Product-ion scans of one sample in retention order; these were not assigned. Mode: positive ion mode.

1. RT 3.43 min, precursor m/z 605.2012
126.0896=3.4; 315.0482=15.9; 406.0897=5.1; 479.1180=4.7; 480.1282=100.0; 481.1329=27.0; 482.1332=7.5

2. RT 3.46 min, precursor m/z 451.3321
107.0871=9.7; 143.0863=12.4; 145.1001=8.8; 147.1150=6.9; 155.0797=6.8; 159.1155=9.4; 170.0991=6.7; 185.1303=8.2; 197.1323=8.3; 199.1453=10.5; 211.1460=6.7; 241.1972=7.1; 251.1234=6.6; 253.1994=6.6; 258.0282=13.2; 260.0302=7.7; 286.0258=100.0; 287.0288=18.5; 288.0231=42.0; 318.0547=26.3; 320.0515=11.8; 397.3024=13.1

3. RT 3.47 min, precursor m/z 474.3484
121.0994=3.9; 131.0844=7.7; 145.1007=3.6; 147.1161=7.6; 149.0947=16.1; 159.1146=4.1; 161.1314=34.5; 162.1300=6.4; 163.1103=12.9; 255.2103=33.2; 256.2140=6.4; 273.2209=100.0; 274.2247=19.3; 385.3074=25.5; 386.3107=5.2; 396.3253=17.4; 397.3207=5.9; 414.3351=92.0; 415.3396=25.0; 416.3398=3.5; 456.3471=10.9; 457.3514=3.7

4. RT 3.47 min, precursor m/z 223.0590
113.9369=3.7; 113.9617=4.5; 137.0095=3.7; 151.0181=6.5; 169.0332=14.5; 171.0146=12.7; 189.0139=4.8; 190.0238=5.8; 191.0005=84.8; 191.9995=15.3; 193.0029=5.8; 196.9769=7.2; 198.9980=5.4; 207.0010=4.5; 207.0332=78.6; 208.0369=17.4; 209.0114=100.0; 210.0125=8.6; 211.0088=10.3; 214.9838=13.7; 216.9695=3.7

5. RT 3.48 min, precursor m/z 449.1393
86.0586=7.7; 107.0845=11.0; 110.0672=8.0; 121.1031=11.1; 143.0833=7.7; 147.1170=6.8; 175.0157=9.1; 197.1330=9.2; 213.1622=13.2; 253.1928=11.5; 258.0293=22.9; 271.2072=11.5; 286.0248=100.0; 287.0286=22.7; 288.0267=32.6; 318.0517=31.2; 319.0560=10.5; 337.0232=75.2; 338.0235=19.6; 393.0881=37.6; 394.1029=7.3; 415.3071=7.4

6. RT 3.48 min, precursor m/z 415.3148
114.0911=7.4; 121.1000=5.5; 124.1110=4.7; 126.1268=7.2; 133.1002=4.4; 135.1153=7.8; 145.1004=7.4; 147.1169=16.7; 151.1118=4.3; 159.1153=11.2; 161.1316=93.2; 162.1350=10.5; 163.1106=5.6; 173.1312=7.3; 199.1484=4.2; 215.1786=4.3; 255.2101=73.0; 256.2160=11.3; 273.2208=100.0; 274.2253=15.9; 398.3416=86.6; 399.3446=22.6

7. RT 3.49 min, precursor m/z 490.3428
121.0631=5.8; 147.1156=4.9; 159.1160=3.1; 161.0950=6.3; 161.1315=9.3; 165.0902=6.3; 173.1312=3.3; 178.1215=5.9; 255.2098=36.5; 256.2136=7.1; 273.2205=50.5; 274.2242=10.2; 383.2939=30.2; 384.2974=9.2; 401.3041=3.4; 412.3200=32.3; 413.3220=8.6; 430.3305=100.0; 431.3348=29.5; 432.3383=4.3; 472.3411=16.3; 473.3448=5.2

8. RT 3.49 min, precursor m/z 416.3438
107.0837=5.4; 114.0896=8.2; 124.1092=4.1; 126.1265=11.1; 133.0988=4.6; 135.1154=5.9; 145.1004=6.7; 147.1160=17.7; 149.1304=3.7; 159.1156=12.3; 161.1313=100.0; 162.1348=13.9; 163.1112=5.8; 173.1318=6.3; 199.1481=3.8; 215.1782=4.1; 255.2103=69.9; 256.2128=14.1; 273.2209=96.5; 274.2242=18.6; 398.3406=87.7; 399.3420=23.6

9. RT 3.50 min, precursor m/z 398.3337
98.0953=100.0

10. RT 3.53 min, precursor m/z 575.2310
137.0272=5.2; 165.0224=6.5; 166.0873=5.6; 183.0272=8.6; 201.0520=6.7; 268.1666=4.9; 283.0623=5.0; 285.0755=6.5; 286.1411=9.5; 288.0827=4.4; 289.1603=4.6; 304.1143=7.5; 312.0828=11.4; 329.0948=5.6; 330.0966=81.1; 331.0996=6.7; 449.1452=18.8; 450.0776=7.4; 450.1531=100.0; 451.1550=23.2; 452.1779=8.3; 455.1784=5.8

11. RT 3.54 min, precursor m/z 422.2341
108.0805=9.0; 130.0632=100.0; 131.0673=8.3; 150.0892=5.6; 168.1013=39.8; 169.1030=5.5; 180.1007=39.8; 275.1765=3.5; 293.1868=8.5; 295.1448=5.5

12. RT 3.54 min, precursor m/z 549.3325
164.0687=5.1; 180.0992=5.1; 181.1022=6.2; 187.1192=7.3; 241.1741=5.4; 245.1606=9.4; 257.1652=33.4; 258.1631=7.3; 273.1596=8.6; 285.1615=19.4; 286.1584=8.3; 295.1887=5.3; 299.1736=43.9; 300.1817=85.5; 301.1846=19.0; 422.2431=6.5; 424.2039=4.7; 424.2590=100.0; 425.2614=41.9; 426.2687=4.5; 494.0013=7.2; 547.3536=17.2

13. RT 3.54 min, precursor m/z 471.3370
105.0687=11.5; 133.0970=22.2; 135.1172=13.5; 137.0965=10.3; 145.1001=10.0; 147.1173=18.7; 149.0927=22.2; 149.1311=16.4; 161.1306=33.9; 163.1107=16.9; 175.1465=9.7; 177.1641=15.9; 187.1464=19.9; 199.1442=17.0; 201.1638=20.9; 205.1562=26.9; 213.1634=16.0; 255.2122=41.7; 273.2219=100.0; 385.3139=24.8; 396.3265=15.2; 414.3340=83.3

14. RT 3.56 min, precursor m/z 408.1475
205.0750=3.7; 206.0831=6.3; 235.0842=3.5; 263.0807=100.0; 264.0848=18.5; 281.0927=18.4; 282.0916=3.6; 291.0758=6.8; 309.0849=12.0

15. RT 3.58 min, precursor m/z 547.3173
255.1486=38.9; 256.1519=6.6; 362.2224=3.2; 422.2432=100.0; 423.2459=28.7; 424.2483=4.3

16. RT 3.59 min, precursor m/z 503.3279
255.1846=100.0; 256.1911=42.5; 257.1945=7.4; 273.2242=5.8; 378.2510=4.2; 379.2605=10.4; 380.2657=10.7; 381.2711=6.0; 444.3113=3.9

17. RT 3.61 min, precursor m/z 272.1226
115.0318=5.0; 115.0522=51.8; 119.0856=10.1; 126.0149=4.5; 130.0667=4.8; 133.1021=5.9; 135.0423=52.7; 136.0751=4.3; 139.0038=4.2; 143.0476=27.9; 159.0420=6.4; 160.0468=6.5; 171.0434=43.3; 172.0496=6.9; 173.0582=12.1; 200.2036=4.3; 201.0538=100.0; 202.0588=14.4; 219.0651=5.9; 225.1471=4.4; 255.1490=5.8

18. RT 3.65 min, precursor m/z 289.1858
122.0939=8.2; 152.1073=10.7; 199.0853=56.0; 200.0890=17.3; 210.0880=9.2; 213.1019=60.1; 214.1109=21.3; 227.1226=12.9; 228.1255=61.6; 228.2327=8.4; 229.1291=20.0; 230.1430=7.8; 231.1473=15.0; 241.1348=7.6; 242.1410=9.9; 243.1485=98.2; 244.1497=9.4; 257.1663=36.7; 258.1732=100.0; 259.1440=40.0; 260.1476=10.1; 274.1671=13.8

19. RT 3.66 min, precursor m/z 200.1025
106.0635=30.3; 107.0694=23.6; 108.0434=12.4; 109.0508=100.0; 130.0591=3.8; 176.9145=3.8; 180.0783=4.0; 185.0847=10.8

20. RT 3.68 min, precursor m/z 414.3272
114.0886=14.5; 126.1279=19.2; 131.0827=10.5; 133.0980=8.9; 145.1024=12.0; 147.1137=12.7; 149.1314=15.9; 161.1322=100.0; 162.1360=14.4; 163.1082=10.3; 173.1311=10.0; 213.1650=16.9; 253.1948=11.7; 255.2101=68.9; 256.2096=12.5; 271.2063=95.3; 272.2090=41.1; 273.2241=36.6; 396.3260=82.9; 397.3249=28.0; 398.3431=31.7; 399.3376=10.7

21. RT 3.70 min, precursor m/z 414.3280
107.0839=9.0; 121.1017=5.4; 124.1098=4.8; 126.1251=12.6; 145.0966=8.6; 147.1142=6.8; 149.1324=10.9; 161.1318=83.6; 162.1339=9.6; 175.1493=6.9; 187.1439=4.8; 197.1311=4.9; 201.1642=9.0; 213.1621=12.1; 253.1954=7.1; 255.2137=21.3; 271.2052=100.0; 272.2064=16.8; 273.2169=17.2; 396.3259=62.6; 397.3288=14.1; 398.3414=8.4

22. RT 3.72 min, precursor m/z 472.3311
123.0771=6.0; 145.0985=11.4; 149.0961=27.5; 161.0989=4.7; 161.1324=36.3; 163.1100=10.5; 190.1047=5.0; 199.1481=6.0; 231.1713=7.6; 253.1906=7.5; 271.2059=100.0; 272.2052=17.3; 273.2123=6.1; 315.2273=5.1; 383.2935=14.8; 384.2926=6.6; 394.3124=20.3; 395.2948=8.1; 412.3192=68.0; 413.3207=15.2; 454.3299=8.5; 455.3353=5.1

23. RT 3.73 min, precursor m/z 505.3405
151.0405=3.9; 169.0995=3.7; 175.1502=4.2; 180.1006=3.4; 203.1448=3.2; 211.1238=3.1; 225.1326=3.1; 229.1237=4.4; 241.1696=6.2; 242.1728=3.2; 247.1520=4.4; 255.1853=100.0; 256.1931=97.5; 257.2039=6.9; 258.2086=5.5; 337.2205=3.7; 378.2505=4.1; 380.2674=8.8; 381.2743=8.8; 382.2732=6.6; 439.3241=3.4; 503.3351=8.5

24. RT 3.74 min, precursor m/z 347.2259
130.0638=21.9; 146.0602=10.7; 147.0580=9.2; 149.0695=52.0; 150.0532=7.3; 158.0581=21.7; 159.0668=14.7; 161.0711=9.0; 172.0727=14.2; 175.0856=100.0; 176.0886=12.6; 192.0640=18.3; 218.0801=64.6; 219.0798=13.3; 221.0925=65.4; 230.1891=8.4; 244.2065=10.4; 270.1851=12.1; 287.2117=34.3; 288.2102=7.3; 329.2244=7.3; 330.2084=10.1

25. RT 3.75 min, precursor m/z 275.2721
88.0736=9.9; 102.0896=21.2; 106.0841=35.2; 133.0167=3.6; 137.0594=4.3; 147.1216=4.1; 174.0863=3.4; 180.1085=3.5; 202.0609=4.2; 212.2374=18.3; 213.9211=3.5; 230.2455=28.9; 256.2631=100.0; 257.2633=29.2; 266.0486=3.5

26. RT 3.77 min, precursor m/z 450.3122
121.0990=19.2; 133.0997=20.9; 135.1147=17.7; 147.1160=22.3; 149.1326=20.9; 158.0804=24.2; 159.1156=19.9; 161.1317=26.6; 175.1474=32.8; 177.1263=32.6; 189.1629=20.2; 201.1630=60.2; 211.1474=19.6; 213.1653=19.2; 215.1783=52.3; 254.2023=16.6; 321.2569=55.9; 322.2608=16.7; 339.2668=74.6; 340.2707=22.6; 414.2990=100.0; 415.3007=25.5

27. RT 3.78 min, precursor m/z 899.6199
129.0946=3.4; 155.0683=3.5; 157.1387=3.1; 158.0780=4.7; 177.1253=4.7; 228.1450=3.5; 238.1443=3.5; 243.1232=3.5; 266.1813=4.6; 322.2640=3.1; 339.2764=6.7; 340.2762=3.6; 414.2997=100.0; 415.3040=30.0; 416.3144=5.0; 432.3044=11.9; 433.3232=5.0; 449.1840=4.1; 462.2025=3.3; 472.2983=3.4; 473.3212=3.7; 622.0161=3.3

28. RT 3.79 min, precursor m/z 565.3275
122.0946=5.2; 136.0818=8.8; 149.0784=6.3; 150.0900=32.3; 151.0938=5.8; 180.0999=57.4; 245.1611=7.7; 247.1775=9.7; 261.1569=17.7; 273.1252=6.0; 273.1573=17.2; 274.1657=9.1; 275.1707=22.1; 291.1694=100.0; 292.1683=8.3; 297.1602=8.3; 377.2411=6.4; 420.2397=7.9; 421.2292=10.0; 422.2520=7.1; 440.2495=9.7; 563.3667=10.2

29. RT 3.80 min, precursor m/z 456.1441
119.0817=3.7; 213.1616=3.9; 235.0883=3.1; 263.0797=100.0; 264.0834=25.3; 265.0868=3.0; 281.0920=32.5; 290.0924=3.4; 291.0770=4.7; 309.0872=29.8; 399.3274=4.4

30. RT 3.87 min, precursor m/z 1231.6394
155.0694=12.4; 156.0739=3.7; 173.0755=3.1; 305.1866=3.9; 349.1386=3.3; 367.1490=12.3; 368.1538=4.6; 456.2136=16.8; 457.2202=6.8; 510.2252=60.4; 511.2307=12.1; 633.2994=6.0; 635.3099=100.0; 636.3133=31.9; 637.3292=3.5; 939.4926=5.0; 1229.6652=5.9

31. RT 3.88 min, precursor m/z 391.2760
105.0685=11.7; 107.0839=11.5; 119.0835=12.4; 121.0996=15.3; 133.0992=17.6; 145.0997=22.7; 147.1160=23.7; 159.1148=20.2; 161.1310=17.0; 185.1302=11.8; 187.1460=12.2; 199.1473=15.5; 201.1626=28.6; 211.1482=11.5; 213.1630=19.2; 215.1782=100.0; 216.1830=16.8; 261.1860=12.4; 309.2569=21.9; 327.2678=42.1; 337.2520=14.2; 355.2620=28.5

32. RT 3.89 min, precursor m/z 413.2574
107.0824=59.3; 123.1187=45.5; 147.1174=94.1; 158.0778=34.8; 159.1145=37.3; 161.1343=92.1; 163.1450=50.3; 187.1475=70.7; 189.1623=36.2; 197.1293=37.3; 201.1668=40.7; 203.1436=48.0; 211.1485=55.7; 213.1613=64.4; 215.1795=74.3; 227.1817=72.3; 229.1561=44.3; 229.1932=64.4; 271.2210=54.8; 339.2652=100.0; 340.2739=34.8; 411.2757=40.1

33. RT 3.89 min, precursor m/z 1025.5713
86.0977=5.6; 129.1022=7.1; 155.0695=18.4; 167.0699=5.4; 187.1009=4.8; 205.1197=7.4; 331.1331=6.6; 349.1529=6.5; 362.1823=4.7; 367.1600=5.3; 375.2241=4.9; 456.2199=10.3; 457.2127=6.6; 510.2285=29.5; 511.2357=10.9; 512.2274=4.7; 512.2986=4.5; 549.2104=4.9; 635.2117=6.2; 635.3134=100.0; 636.3126=31.9; 637.3191=12.3

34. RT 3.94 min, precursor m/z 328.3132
107.0855=16.5; 119.0772=17.9; 129.0727=22.6; 141.0728=25.7; 147.0452=17.5; 148.1210=18.3; 161.0695=26.1; 170.1508=48.3; 175.0384=100.0; 175.1433=15.7; 185.0602=56.6; 186.2226=33.2; 188.1610=51.3; 189.1239=27.5; 203.1105=29.1; 205.1511=16.9; 215.1468=26.5; 218.1098=17.1; 243.0669=39.5; 249.2321=16.7; 254.0914=17.5

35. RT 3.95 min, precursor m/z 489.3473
121.1000=11.6; 135.1146=11.8; 145.0990=17.4; 147.1174=13.4; 159.1137=18.4; 161.1344=13.0; 163.1084=11.6; 175.1477=29.7; 177.1625=28.2; 187.1473=36.0; 189.1631=55.5; 191.1411=11.5; 199.1486=13.7; 201.1629=64.5; 203.1786=12.2; 205.1584=100.0; 206.1627=11.9; 207.1736=12.0; 219.1737=45.3; 407.3280=41.3; 408.3327=12.0; 425.3362=17.7

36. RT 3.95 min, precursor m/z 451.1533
86.0580=55.0; 159.1136=16.6; 175.1460=16.0; 176.0332=57.6; 201.1609=29.0; 208.0590=38.6; 240.0999=17.1; 244.0505=15.0; 252.0646=14.7; 260.0468=61.3; 261.0524=15.1; 262.0478=14.5; 270.0322=28.9; 288.0419=100.0; 289.0406=20.5; 290.0365=38.6; 302.0577=17.2; 316.0704=32.1; 334.0829=72.7; 335.0884=18.4; 336.0802=38.2; 419.1415=36.0

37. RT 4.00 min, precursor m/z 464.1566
132.0067=13.1; 147.1174=13.6; 149.0958=19.8; 184.0712=9.9; 201.0786=21.7; 242.1053=10.8; 256.1241=17.3; 257.1327=14.5; 258.1398=10.3; 268.1273=18.7; 269.1285=13.6; 270.1065=12.5; 270.1399=51.6; 271.1383=11.9; 282.1387=34.8; 296.1581=26.0; 297.1631=24.5; 298.1344=12.8; 298.1711=10.8; 300.1490=10.5; 386.1868=16.5; 464.1630=100.0

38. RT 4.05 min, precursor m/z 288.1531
103.0487=4.6; 135.0424=100.0; 136.0434=9.9; 138.0900=18.0; 175.0738=3.5

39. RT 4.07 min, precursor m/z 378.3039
95.0561=13.3; 115.9565=5.8; 133.9681=3.9; 136.0873=3.5; 137.0593=4.7; 150.0902=4.0; 171.1135=3.4; 179.1330=4.3; 240.0689=5.1; 240.2511=3.4; 252.2666=3.6; 303.2796=4.8; 305.2918=100.0; 306.2973=33.7; 317.2899=6.8; 332.3041=59.8; 333.2996=17.8; 334.3205=24.3; 335.3259=5.9; 339.2176=3.6; 353.9654=4.4; 378.3074=30.1

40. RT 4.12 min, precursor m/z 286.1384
115.0524=19.0; 135.0419=19.2; 143.0485=20.1; 159.0417=5.0; 171.0437=19.9; 173.0577=8.4; 201.0540=100.0; 202.0566=14.0; 286.1407=6.1

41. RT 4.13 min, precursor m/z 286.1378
115.0526=20.5; 135.0429=26.4; 143.0478=23.1; 151.0980=3.2; 159.0428=5.4; 171.0431=20.6; 173.0586=9.0; 201.0536=100.0; 202.0573=14.0

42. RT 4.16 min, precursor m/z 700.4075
178.0866=3.1; 222.1638=3.3; 239.0812=3.5; 265.1403=4.0; 286.1438=6.3; 307.1899=5.0; 308.1251=100.0; 309.1302=19.3; 326.1342=3.7; 398.2384=5.7; 413.2628=7.5; 415.2778=26.3; 416.2766=3.4; 419.1653=3.3; 429.2088=4.5; 562.2548=9.6; 563.2607=6.4; 564.2603=5.0; 698.4876=3.5

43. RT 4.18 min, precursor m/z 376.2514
109.0994=7.4; 126.0539=8.3; 133.0992=8.3; 147.1153=15.4; 149.1302=11.8; 161.1314=10.0; 187.1463=8.5; 201.1632=10.3; 208.1424=14.0; 209.1275=70.1; 215.1789=12.3; 218.1270=29.4; 219.1141=13.2; 261.1819=8.7; 275.1741=43.4; 292.2017=82.6; 293.1859=49.2; 294.1921=7.7; 302.1862=100.0; 303.1889=15.3; 357.2781=17.0; 358.2542=7.7

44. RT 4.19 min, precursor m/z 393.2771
209.1290=9.9; 210.1333=4.0; 218.1301=4.1; 275.1704=4.1; 292.2032=7.7; 293.1848=12.0; 302.1850=22.8; 303.1872=5.3; 376.2589=100.0; 377.2626=18.4

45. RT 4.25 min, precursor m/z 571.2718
151.0970=3.0; 201.0536=47.8; 202.0594=9.5; 286.1424=100.0; 287.1457=13.4

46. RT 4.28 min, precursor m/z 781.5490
215.1777=3.9; 309.2572=60.1; 310.2610=15.6; 319.2400=3.1; 327.2674=3.6; 337.2515=22.8; 338.2557=5.6; 355.2623=95.3; 356.2662=23.1; 357.2694=3.6; 373.2729=100.0; 374.2766=30.4; 391.2834=34.5; 392.2865=7.6

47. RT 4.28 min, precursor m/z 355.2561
109.1010=8.3; 119.0843=8.9; 135.1153=8.4; 145.1000=100.0; 147.1182=15.7; 149.1316=36.3; 159.1183=14.0; 171.1135=8.5; 173.1298=9.2; 185.1305=14.1; 187.1455=9.5; 189.1619=9.1; 199.1470=41.6; 200.1523=12.8; 201.1649=17.5; 213.1652=21.8; 215.1799=14.5; 227.1417=11.4; 227.1773=21.4; 309.2569=69.2; 310.2592=16.2; 337.2534=8.9

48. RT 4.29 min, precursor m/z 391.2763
107.0838=11.1; 133.0999=12.8; 145.0999=63.8; 147.1156=18.5; 149.1315=23.3; 159.1156=17.1; 161.1315=11.9; 173.1314=9.8; 185.1317=11.5; 187.1468=11.0; 199.1470=32.5; 201.1629=23.7; 213.1632=23.7; 215.1791=24.3; 227.1786=15.3; 245.1532=9.7; 309.2569=100.0; 310.2602=22.3; 319.2408=10.7; 337.2526=20.4; 355.2623=42.5; 356.2656=10.4

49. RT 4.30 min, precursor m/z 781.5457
145.0994=6.5; 215.1786=4.4; 245.1543=3.7; 309.2574=71.5; 310.2632=18.4; 319.2375=4.4; 327.2676=4.0; 337.2513=26.2; 338.2541=4.6; 355.2627=100.0; 356.2646=24.0; 357.2729=4.1; 373.2733=84.9; 374.2765=25.7; 391.2832=19.8; 392.2865=7.4

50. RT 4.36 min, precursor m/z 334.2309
79.0512=3.2; 84.0790=9.0; 86.0955=68.9; 107.0500=5.5; 112.0699=13.4; 113.0668=3.8; 123.0429=100.0; 124.0454=10.8; 131.0455=3.4; 133.1061=3.1; 137.0609=5.1; 140.1096=3.5; 147.0874=4.7; 154.1206=13.2; 163.0742=10.2; 196.1675=3.2; 210.1829=3.4; 224.1971=13.2; 316.2320=6.2

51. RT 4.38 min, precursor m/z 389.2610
105.0684=15.3; 119.0836=15.8; 133.0996=15.4; 145.1000=48.5; 147.1157=100.0; 159.1169=25.7; 161.1309=21.7; 185.1299=18.7; 187.1465=17.9; 197.1304=21.3; 199.1466=45.9; 211.1461=24.1; 213.1628=45.0; 215.1767=26.0; 307.2420=34.8; 309.2567=16.2; 325.2519=94.8; 326.2549=19.9; 335.2386=18.2; 353.2456=23.3; 355.2626=16.5; 371.2581=16.3

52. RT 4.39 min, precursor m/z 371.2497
105.0684=19.7; 107.0857=16.6; 119.0836=13.3; 131.0824=16.5; 133.1034=13.7; 145.0995=38.4; 147.1155=100.0; 159.1170=24.9; 161.1320=24.8; 171.1165=13.9; 175.1492=12.1; 185.1322=12.1; 187.1479=17.4; 197.1313=42.3; 199.1474=28.2; 201.1657=13.9; 211.1478=20.1; 213.1621=33.5; 243.1345=15.8; 307.2414=32.2; 325.2549=39.6; 353.2466=25.9

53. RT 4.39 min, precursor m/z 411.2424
98.9822=37.2; 109.0978=22.6; 123.0680=20.3; 147.1160=22.4; 153.0830=30.1; 155.0829=20.6; 159.1144=22.9; 163.0790=26.9; 167.0933=100.0; 175.1134=40.2; 180.1021=30.6; 198.1325=24.4; 213.1641=48.5; 215.1768=57.0; 225.1623=37.2; 241.1943=20.1; 285.2218=26.6; 288.1552=20.9; 318.2782=49.2; 327.2698=24.9; 377.2868=21.4; 395.2928=19.8

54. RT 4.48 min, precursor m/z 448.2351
120.9621=9.9; 145.9964=7.2; 147.1203=7.2; 171.1188=10.2; 173.1344=7.7; 176.9887=8.3; 179.1086=7.1; 195.0052=35.3; 228.9808=6.9; 253.1959=6.7; 255.2094=17.1; 285.2408=97.9; 286.2448=20.8; 287.1946=8.6; 305.2124=6.3; 325.2354=12.4; 387.1925=16.9; 405.2027=100.0; 406.2046=31.2; 421.1646=7.1; 439.1787=13.4; 440.1747=7.1

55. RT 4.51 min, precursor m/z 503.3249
107.0811=25.0; 121.0996=29.9; 123.0391=33.0; 129.0571=26.2; 145.0838=24.4; 147.1182=35.8; 161.1279=28.7; 165.0518=33.3; 173.1303=38.0; 177.0898=35.5; 201.1623=24.1; 202.0650=37.3; 203.1763=38.3; 217.1546=24.4; 255.1859=25.9; 287.1508=24.4; 329.2291=25.3; 337.2682=48.8; 411.2156=27.2; 439.2976=25.6; 501.3196=57.4; 501.3532=100.0

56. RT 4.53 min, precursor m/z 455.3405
95.0842=7.9; 98.9819=11.7; 119.0856=16.0; 123.1167=8.0; 133.0985=9.4; 135.1160=19.6; 147.1158=19.8; 149.1318=12.9; 155.0107=12.0; 159.1141=14.7; 161.1297=14.6; 163.1481=9.7; 175.1446=14.6; 187.1474=21.1; 189.1636=19.5; 191.1783=32.5; 201.1606=21.1; 203.1764=30.2; 205.1960=9.0; 211.2014=12.5; 285.2405=100.0; 286.2468=8.8

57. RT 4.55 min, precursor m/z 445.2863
145.1000=22.5; 165.1270=18.9; 173.0943=19.8; 181.1207=27.6; 183.1384=27.7; 185.1302=23.5; 209.1530=16.7; 213.1244=16.2; 227.1419=33.2; 245.1520=17.0; 265.1569=24.1; 283.1678=23.7; 301.1814=23.1; 311.2009=20.1; 313.2190=26.9; 331.2292=34.3; 332.2276=16.4; 391.2626=31.8; 409.2722=58.2; 410.2731=31.0; 427.2835=100.0; 428.2882=27.4

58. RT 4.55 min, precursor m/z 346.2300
105.0213=6.0; 107.0481=6.5; 112.0720=3.4; 117.0700=3.6; 123.0437=100.0; 123.1159=4.9; 124.0461=4.6; 126.0892=5.3; 131.0410=3.5; 133.1019=4.1; 147.0405=6.6; 149.0597=13.4; 151.1154=3.7; 154.1181=4.2; 163.0787=13.4; 169.1088=4.0; 173.0528=4.1; 175.0759=5.1; 203.1095=4.2; 211.1118=4.3; 270.1899=3.5

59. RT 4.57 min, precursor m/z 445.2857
107.0838=19.0; 121.0644=17.4; 161.0963=17.4; 165.1287=25.8; 173.0953=39.3; 181.1186=22.1; 183.1169=18.8; 183.1362=20.4; 185.1297=26.5; 187.1105=16.3; 227.1428=38.1; 245.1525=17.3; 265.1586=30.1; 283.1699=18.0; 295.2065=15.5; 301.1779=28.1; 313.2148=20.5; 331.2242=30.2; 391.2636=21.6; 409.2728=50.5; 427.2848=100.0; 428.2877=26.5

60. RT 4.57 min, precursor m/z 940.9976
129.1008=15.9; 181.0936=5.9; 187.1068=100.0; 188.1121=10.7; 209.0925=15.9; 242.1850=3.0; 298.1415=9.5; 316.1493=3.2; 445.2928=4.5; 499.2949=3.9

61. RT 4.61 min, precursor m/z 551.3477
124.0751=7.2; 136.1112=50.0; 137.1151=4.4; 180.1014=100.0; 181.1039=9.3; 259.1796=34.3; 260.1806=6.5; 301.1885=6.6; 426.2737=8.3

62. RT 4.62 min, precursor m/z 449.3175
105.0673=21.4; 121.0995=16.3; 132.0106=29.9; 145.1028=17.7; 147.1185=15.8; 159.1164=42.3; 161.1311=16.0; 163.1109=16.1; 185.1301=19.4; 189.1632=57.7; 211.1483=17.1; 251.1818=22.7; 269.1899=25.3; 281.2206=18.9; 287.1994=67.6; 288.2019=24.7; 299.2361=14.1; 311.2570=22.6; 317.2493=16.1; 395.2919=15.9; 413.3051=100.0; 414.3088=33.5

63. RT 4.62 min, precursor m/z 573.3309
146.0552=9.0; 148.0714=19.9; 202.0825=100.0; 203.0865=9.3; 247.8462=4.8; 269.1515=5.6; 273.2146=6.8; 281.1637=7.6; 315.1658=41.5; 316.1688=12.7; 317.1706=5.9; 323.1740=6.6; 327.1676=35.5; 328.1721=13.2; 412.3146=5.7; 413.1953=4.3; 514.3986=10.2; 515.3889=6.2; 533.2677=5.6; 547.3500=5.2; 551.2913=19.8; 552.2943=4.8

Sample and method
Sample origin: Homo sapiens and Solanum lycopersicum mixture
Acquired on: maXis
Serum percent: 50
Extract: 70/30 methanol/water, SPE Oasis HLB
Material: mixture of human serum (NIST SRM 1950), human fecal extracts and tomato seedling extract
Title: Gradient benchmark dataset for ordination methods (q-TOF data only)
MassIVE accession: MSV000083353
